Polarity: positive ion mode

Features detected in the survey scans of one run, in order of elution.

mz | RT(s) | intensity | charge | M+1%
570.479 | 1026 | 3.3e1 | - | -
559.495 | 1026 | 2.9e1 | - | -
103.955 | 1026 | 2.6e1 | - | -
102.084 | 1026 | 2.4e1 | - | -
129.987 | 1026 | 1.8e1 | - | -
579.549 | 1026 | 5.6e1 | - | -
686.644 | 1026 | 5.1e1 | - | -
958.543 | 1026 | 4.1e1 | - | -
698.658 | 1026 | 3.0e1 | - | -
612.638 | 1026 | 2.8e1 | - | -
909.454 | 1026 | 2.1e1 | - | -
744.715 | 1026 | 2.0e1 | - | -
705.678 | 1026 | 2.0e1 | - | -
609.600 | 1027 | 6.0e1 | - | -
565.544 | 1027 | 5.3e1 | - | -
702.666 | 1027 | 4.4e1 | - | -
663.646 | 1027 | 4.1e1 | - | -
631.584 | 1027 | 4.0e1 | - | -
625.617 | 1027 | 3.9e1 | - | -
689.667 | 1027 | 3.5e1 | - | -
694.709 | 1027 | 3.4e1 | - | -
687.637 | 1027 | 3.1e1 | - | -
964.825 | 1027 | 2.6e1 | - | -
907.462 | 1027 | 1.9e1 | - | -
491.429 | 1027 | 1.7e1 | - | -
741.866 | 1027 | 1.4e1 | - | -
534.496 | 1027 | 6.3e1 | - | -
672.631 | 1027 | 5.7e1 | - | -
680.678 | 1027 | 4.7e1 | - | -
921.428 | 1027 | 4.6e1 | - | -
645.602 | 1027 | 4.3e1 | - | -
603.553 | 1027 | 4.1e1 | - | -
718.684 | 1027 | 3.5e1 | - | -
522.489 | 1028 | 6.1e1 | - | -
572.512 | 1028 | 5.8e1 | - | -
690.673 | 1028 | 5.4e1 | - | -
362.921 | 1028 | 5.1e1 | - | -
611.620 | 1028 | 4.2e1 | - | -
496.466 | 1028 | 3.8e1 | - | -
625.637 | 1028 | 3.6e1 | - | -
527.526 | 1028 | 3.4e1 | - | -
601.532 | 1028 | 3.3e1 | - | -
530.468 | 1028 | 2.5e1 | - | -
485.356 | 1028 | 1.9e1 | - | -
974.795 | 1028 | 1.4e1 | - | -
574.521 | 1028 | 5.8e1 | - | -
546.490 | 1028 | 4.6e1 | - | -
639.629 | 1028 | 3.5e1 | - | -
399.311 | 1028 | 3.4e1 | - | -
341.260 | 1028 | 2.2e1 | - | -
357.255 | 1028 | 1.9e1 | - | -
591.558 | 1029 | 5.5e1 | - | -
443.318 | 1029 | 4.6e1 | - | -
597.597 | 1029 | 3.6e1 | - | -
492.446 | 1029 | 2.8e1 | - | -
714.670 | 1029 | 2.7e1 | - | -
566.881 | 1029 | 5.6e1 | - | -
678.681 | 1029 | 5.2e1 | - | -
617.585 | 1029 | 4.2e1 | - | -
838.828 | 1029 | 3.3e1 | - | -
533.465 | 1029 | 3.1e1 | - | -
514.524 | 1029 | 2.9e1 | - | -
469.914 | 1029 | 2.5e1 | - | -
500.500 | 1029 | 2.1e1 | - | -
635.620 | 1030 | 6.6e1 | - | -
553.541 | 1030 | 5.1e1 | - | -
487.355 | 1030 | 4.9e1 | - | -
656.595 | 1030 | 4.3e1 | - | -
668.603 | 1030 | 3.3e1 | - | -
511.485 | 1030 | 2.9e1 | - | -
478.425 | 1030 | 2.4e1 | - | -
378.322 | 1030 | 1.8e1 | - | -
444.327 | 1030 | 1.6e1 | - | -
539.522 | 1030 | 4.7e1 | - | -
642.589 | 1030 | 4.4e1 | - | -
732.726 | 1030 | 3.4e1 | - | -
655.585 | 1030 | 2.2e1 | - | -
505.444 | 1030 | 2.0e1 | - | -
1007.545 | 1031 | 2.1e1 | - | -
534.488 | 1031 | 5.8e1 | - | -
560.509 | 1031 | 5.5e1 | - | -
512.514 | 1031 | 5.5e1 | - | -
558.486 | 1031 | 4.8e1 | - | -
549.520 | 1031 | 3.8e1 | - | -
627.573 | 1031 | 2.9e1 | - | -
673.870 | 1031 | 2.6e1 | - | -
385.290 | 1031 | 1.8e1 | - | -
1074.751 | 1031 | 1.5e1 | - | -
661.636 | 1032 | 5.1e1 | - | -
651.658 | 1032 | 5.0e1 | - | -
665.660 | 1032 | 4.6e1 | - | -
496.477 | 1032 | 4.6e1 | - | -
441.296 | 1032 | 4.2e1 | - | -
625.632 | 1032 | 3.8e1 | - | -
555.557 | 1032 | 3.5e1 | - | -
598.619 | 1032 | 3.4e1 | - | -
669.598 | 1032 | 2.5e1 | - | -
607.589 | 1032 | 6.2e1 | - | -
581.572 | 1032 | 5.7e1 | - | -
619.432 | 1032 | 4.0e1 | - | -
694.683 | 1032 | 3.0e1 | - | -
401.931 | 1032 | 2.3e1 | - | -
498.887 | 1033 | 6.2e1 | - | -
702.852 | 1033 | 5.2e1 | - | -
692.691 | 1033 | 4.9e1 | - | -
877.835 | 1033 | 1.5e1 | - | -
634.864 | 1034 | 5.9e1 | - | -
567.553 | 1034 | 5.4e1 | - | -
541.536 | 1034 | 4.1e1 | - | -
529.447 | 1034 | 1.6e1 | - | -
663.656 | 1034 | 5.3e1 | - | -
656.609 | 1034 | 4.6e1 | - | -
597.598 | 1034 | 4.5e1 | - | -
734.769 | 1034 | 4.0e1 | - | -
498.493 | 1034 | 3.9e1 | - | -
469.917 | 1034 | 3.8e1 | - | -
701.639 | 1034 | 2.9e1 | - | -
478.440 | 1034 | 2.3e1 | - | -
523.491 | 1035 | 4.0e1 | - | -
571.482 | 1035 | 3.8e1 | - | -
705.687 | 1035 | 2.2e1 | - | -
743.486 | 1035 | 5.8e1 | - | -
647.618 | 1035 | 5.0e1 | - | -
577.540 | 1035 | 4.7e1 | - | -
146.979 | 1035 | 4.3e1 | - | -
691.678 | 1035 | 3.3e1 | - | -
468.448 | 1035 | 2.7e1 | - | -
504.435 | 1035 | 2.6e1 | - | -
136.020 | 1035 | 1.1e1 | - | -
588.541 | 1036 | 6.6e1 | - | -
422.334 | 1036 | 5.8e1 | - | -
672.630 | 1036 | 5.7e1 | - | -
649.634 | 1036 | 4.7e1 | - | -
680.696 | 1036 | 4.5e1 | - | -
537.509 | 1036 | 4.2e1 | - | -
698.648 | 1036 | 3.9e1 | - | -
684.635 | 1036 | 3.8e1 | - | -
1084.758 | 1036 | 3.2e1 | - | -
528.538 | 1036 | 2.5e1 | - | -
530.833 | 1036 | 1.9e1 | - | -
531.384 | 1036 | 5.0e1 | - | -
563.529 | 1036 | 4.5e1 | - | -
615.543 | 1036 | 3.1e1 | - | -
694.708 | 1036 | 2.4e1 | - | -
726.656 | 1036 | 2.1e1 | - | -
753.428 | 1037 | 6.1e1 | 1 | 43
690.672 | 1037 | 6.0e1 | - | -
680.474 | 1037 | 5.5e1 | - | -
1348.866 | 1037 | 5.2e1 | - | -
777.516 | 1037 | 4.3e1 | - | -
487.357 | 1037 | 5.3e1 | - | -
399.310 | 1037 | 4.5e1 | - | -
639.653 | 1037 | 3.6e1 | - | -
906.808 | 1037 | 2.7e1 | - | -
103.958 | 1037 | 2.3e1 | - | -
732.730 | 1037 | 2.3e1 | - | -
797.500 | 1038 | 4.5e1 | - | -
686.655 | 1038 | 4.2e1 | - | -
519.458 | 1038 | 2.4e1 | - | -
341.266 | 1038 | 1.9e1 | - | -
566.884 | 1038 | 6.7e1 | - | -
422.327 | 1038 | 6.5e1 | - | -
510.491 | 1038 | 5.8e1 | - | -
443.321 | 1038 | 4.5e1 | - | -
661.621 | 1038 | 4.0e1 | - | -
706.710 | 1038 | 3.3e1 | - | -
629.555 | 1038 | 2.9e1 | - | -
490.435 | 1038 | 1.8e1 | - | -
534.487 | 1039 | 6.1e1 | - | -
522.499 | 1039 | 5.7e1 | - | -
560.501 | 1039 | 5.3e1 | - | -
702.858 | 1039 | 4.9e1 | - | -
584.589 | 1039 | 4.2e1 | - | -
496.472 | 1039 | 4.1e1 | - | -
535.490 | 1039 | 3.6e1 | - | -
527.522 | 1039 | 3.0e1 | - | -
656.589 | 1039 | 5.2e1 | - | -
577.550 | 1039 | 4.2e1 | - | -
413.266 | 1040 | 5.3e1 | - | -
572.498 | 1040 | 4.7e1 | - | -
702.678 | 1040 | 4.3e1 | 1 | 66
587.517 | 1040 | 3.7e1 | - | -
802.769 | 1040 | 3.4e1 | - | -
601.533 | 1040 | 3.1e1 | - | -
607.590 | 1040 | 6.5e1 | - | -
600.544 | 1040 | 4.6e1 | - | -
675.649 | 1040 | 3.9e1 | - | -
625.632 | 1040 | 3.9e1 | - | -
673.626 | 1041 | 4.1e1 | - | -
741.852 | 1041 | 2.7e1 | - | -
627.530 | 1041 | 2.5e1 | - | -
902.717 | 1041 | 2.4e1 | - | -
478.428 | 1041 | 2.3e1 | - | -
809.850 | 1041 | 2.0e1 | - | -
683.606 | 1041 | 1.9e1 | - | -
870.768 | 1041 | 1.8e1 | - | -
422.335 | 1041 | 5.6e1 | - | -
853.445 | 1041 | 5.0e1 | - | -
555.557 | 1041 | 4.2e1 | - | -
643.570 | 1041 | 3.5e1 | - | -
974.817 | 1041 | 3.2e1 | - | -
537.898 | 1041 | 2.1e1 | - | -
654.595 | 1042 | 3.9e1 | - | -
838.809 | 1042 | 3.7e1 | - | -
717.702 | 1042 | 2.9e1 | - | -
545.474 | 1042 | 2.6e1 | - | -
649.634 | 1042 | 5.3e1 | - | -
645.597 | 1042 | 4.5e1 | - | -
506.461 | 1042 | 3.8e1 | - | -
129.987 | 1042 | 3.8e1 | - | -
498.488 | 1042 | 3.6e1 | - | -
518.465 | 1042 | 3.2e1 | - | -
598.615 | 1042 | 2.8e1 | - | -
938.746 | 1042 | 2.8e1 | - | -
507.455 | 1042 | 2.6e1 | - | -
603.556 | 1043 | 5.0e1 | - | -
553.543 | 1043 | 4.8e1 | - | -
714.684 | 1043 | 3.4e1 | - | -
934.513 | 1043 | 3.3e1 | - | -
511.483 | 1043 | 2.9e1 | - | -
605.577 | 1043 | 6.6e1 | - | -
770.831 | 1043 | 6.1e1 | - | -
546.495 | 1043 | 6.0e1 | - | -
469.918 | 1043 | 5.0e1 | - | -
647.627 | 1043 | 4.6e1 | - | -
508.475 | 1043 | 4.6e1 | - | -
561.509 | 1043 | 3.4e1 | - | -
547.485 | 1043 | 3.1e1 | - | -
698.208 | 1043 | 3.1e1 | - | -
732.727 | 1043 | 3.1e1 | - | -
1027.541 | 1043 | 2.6e1 | - | -
809.824 | 1043 | 2.1e1 | - | -
493.459 | 1043 | 1.1e1 | - | -
616.575 | 1044 | 6.7e1 | - | -
775.525 | 1044 | 6.1e1 | 1 | 61
487.359 | 1044 | 5.0e1 | - | -
600.531 | 1044 | 4.6e1 | - | -
589.529 | 1044 | 4.4e1 | - | -
496.473 | 1044 | 4.3e1 | - | -
682.624 | 1044 | 3.3e1 | - | -
544.474 | 1044 | 3.1e1 | - | -
740.695 | 1044 | 2.3e1 | - | -
243.941 | 1044 | 1.9e1 | - | -
1042.790 | 1044 | 1.8e1 | - | -
676.668 | 1044 | 6.3e1 | - | -
634.865 | 1044 | 5.9e1 | - | -
551.523 | 1044 | 5.5e1 | - | -
560.509 | 1044 | 5.3e1 | - | -
579.560 | 1044 | 5.1e1 | - | -
628.566 | 1044 | 5.1e1 | - | -
716.679 | 1044 | 3.4e1 | - | -
401.935 | 1044 | 2.4e1 | - | -
543.462 | 1044 | 1.9e1 | - | -
526.530 | 1045 | 5.7e1 | - | -
623.618 | 1045 | 5.6e1 | - | -
658.612 | 1045 | 5.6e1 | - | -
567.554 | 1045 | 5.3e1 | - | -
537.512 | 1045 | 4.2e1 | - | -
498.497 | 1045 | 3.9e1 | - | -
523.499 | 1045 | 3.5e1 | - | -
587.522 | 1045 | 3.4e1 | - | -
504.442 | 1045 | 3.0e1 | - | -
500.509 | 1045 | 2.8e1 | - | -
710.664 | 1045 | 2.7e1 | - | -
515.434 | 1045 | 2.1e1 | - | -
726.668 | 1045 | 2.0e1 | - | -
326.871 | 1045 | 1.9e1 | - | -
498.895 | 1045 | 6.4e1 | - | -
566.875 | 1045 | 5.7e1 | - | -
584.600 | 1045 | 4.4e1 | - | -
497.490 | 1045 | 2.8e1 | - | -
870.766 | 1045 | 2.4e1 | - | -
450.398 | 1045 | 1.7e1 | - | -
136.020 | 1045 | 1.3e1 | - | -
115.084 | 1046 | 6.5e1 | - | -
633.601 | 1046 | 5.6e1 | - | -
631.570 | 1046 | 5.4e1 | - | -
572.506 | 1046 | 3.9e1 | - | -
668.605 | 1046 | 3.9e1 | - | -
541.546 | 1046 | 3.7e1 | - | -
601.542 | 1046 | 3.1e1 | - | -
521.477 | 1046 | 2.6e1 | - | -
480.444 | 1046 | 2.5e1 | - | -
700.207 | 1046 | 2.0e1 | - | -
534.493 | 1046 | 5.9e1 | - | -
637.633 | 1046 | 5.4e1 | - | -
623.626 | 1046 | 5.1e1 | - | -
688.652 | 1046 | 5.1e1 | - | -
628.573 | 1046 | 4.7e1 | - | -
663.658 | 1046 | 3.6e1 | - | -
573.495 | 1046 | 3.1e1 | - | -
514.525 | 1046 | 2.7e1 | - | -
717.667 | 1046 | 2.5e1 | - | -
673.888 | 1046 | 2.1e1 | - | -
672.624 | 1047 | 5.8e1 | - | -
619.594 | 1047 | 5.0e1 | - | -
651.653 | 1047 | 4.8e1 | - | -
692.703 | 1047 | 4.3e1 | - | -
557.451 | 1047 | 2.5e1 | - | -
716.696 | 1047 | 2.3e1 | - | -
591.551 | 1047 | 5.6e1 | - | -
651.639 | 1047 | 3.9e1 | - | -
601.534 | 1047 | 3.1e1 | - | -
695.704 | 1047 | 2.0e1 | - | -
707.714 | 1047 | 1.8e1 | - | -
492.452 | 1047 | 1.8e1 | - | -
595.589 | 1048 | 5.3e1 | - | -
520.480 | 1048 | 5.1e1 | - | -
575.516 | 1048 | 4.1e1 | - | -
1137.443 | 1048 | 3.9e1 | - | -
653.650 | 1048 | 3.3e1 | - | -
699.646 | 1048 | 2.2e1 | - | -
845.497 | 1048 | 6.4e1 | 1 | 41
705.366 | 1048 | 5.9e1 | 1 | 52
609.598 | 1048 | 5.5e1 | - | -
690.667 | 1048 | 5.4e1 | - | -
684.627 | 1048 | 3.9e1 | - | -
422.337 | 1048 | 3.4e1 | - | -
673.616 | 1048 | 3.0e1 | - | -
909.495 | 1048 | 2.5e1 | - | -
907.441 | 1048 | 2.0e1 | - | -
588.543 | 1049 | 6.2e1 | - | -
617.576 | 1049 | 3.9e1 | - | -
512.511 | 1049 | 4.6e1 | - | -
508.484 | 1049 | 4.3e1 | - | -
555.546 | 1049 | 4.2e1 | - | -
496.481 | 1049 | 3.9e1 | - | -
1070.432 | 1049 | 3.9e1 | - | -
649.634 | 1049 | 3.7e1 | - | -
712.650 | 1049 | 3.3e1 | - | -
679.678 | 1049 | 2.6e1 | - | -
103.956 | 1049 | 2.6e1 | - | -
514.533 | 1049 | 2.1e1 | - | -
611.607 | 1050 | 4.6e1 | - | -
661.621 | 1050 | 4.6e1 | - | -
750.507 | 1050 | 2.8e1 | - | -
509.469 | 1050 | 2.5e1 | - | -
972.474 | 1050 | 2.2e1 | - | -
493.441 | 1050 | 2.1e1 | - | -
621.607 | 1050 | 6.5e1 | - | -
510.489 | 1050 | 5.4e1 | - | -
619.587 | 1050 | 4.9e1 | - | -
763.509 | 1050 | 4.9e1 | - | -
583.575 | 1050 | 4.9e1 | - | -
686.647 | 1050 | 4.8e1 | - | -
677.661 | 1050 | 3.9e1 | - | -
338.339 | 1050 | 3.9e1 | - | -
665.674 | 1050 | 3.6e1 | - | -
480.447 | 1050 | 3.1e1 | - | -
544.478 | 1050 | 2.9e1 | - | -
708.730 | 1050 | 2.6e1 | - | -
534.498 | 1051 | 5.2e1 | - | -
597.597 | 1051 | 4.7e1 | - | -
577.535 | 1051 | 4.5e1 | - | -
639.652 | 1051 | 4.4e1 | - | -
642.597 | 1051 | 4.2e1 | - | -
517.436 | 1051 | 1.8e1 | - | -
702.675 | 1051 | 4.8e1 | - | -
665.655 | 1051 | 4.4e1 | - | -
532.480 | 1051 | 4.2e1 | - | -
558.493 | 1051 | 4.0e1 | - | -
726.680 | 1051 | 2.9e1 | - | -
492.445 | 1051 | 2.7e1 | - | -
513.512 | 1051 | 2.3e1 | - | -
658.615 | 1052 | 6.0e1 | - | -
579.555 | 1052 | 5.2e1 | - | -
591.553 | 1052 | 5.1e1 | - | -
581.575 | 1052 | 5.0e1 | - | -
600.534 | 1052 | 4.9e1 | - | -
498.493 | 1052 | 4.3e1 | - | -
406.319 | 1052 | 2.8e1 | - | -
545.474 | 1052 | 2.6e1 | - | -
478.438 | 1052 | 1.9e1 | - | -
853.416 | 1052 | 1.9e1 | - | -
962.557 | 1052 | 5.1e1 | - | -
734.763 | 1052 | 3.2e1 | - | -
530.454 | 1052 | 2.6e1 | - | -
652.660 | 1053 | 5.6e1 | - | -
690.680 | 1053 | 4.8e1 | - | -
614.560 | 1053 | 4.7e1 | - | -
551.529 | 1053 | 4.5e1 | - | -
508.467 | 1053 | 3.7e1 | - | -
531.398 | 1053 | 3.2e1 | - | -
482.465 | 1053 | 3.1e1 | - | -
655.598 | 1053 | 2.8e1 | - | -
732.735 | 1053 | 2.1e1 | - | -
574.517 | 1053 | 6.4e1 | - | -
674.640 | 1053 | 6.3e1 | - | -
522.500 | 1053 | 6.2e1 | - | -
603.551 | 1053 | 4.9e1 | - | -
534.491 | 1053 | 4.7e1 | - | -
549.517 | 1053 | 3.6e1 | - | -
518.457 | 1053 | 3.2e1 | - | -
466.417 | 1053 | 2.7e1 | - | -
508.477 | 1054 | 5.7e1 | - | -
598.512 | 1054 | 2.6e1 | - | -
507.461 | 1054 | 2.1e1 | - | -
740.686 | 1054 | 1.8e1 | - | -
936.549 | 1054 | 1.7e1 | - | -
894.468 | 1054 | 1.6e1 | - | -
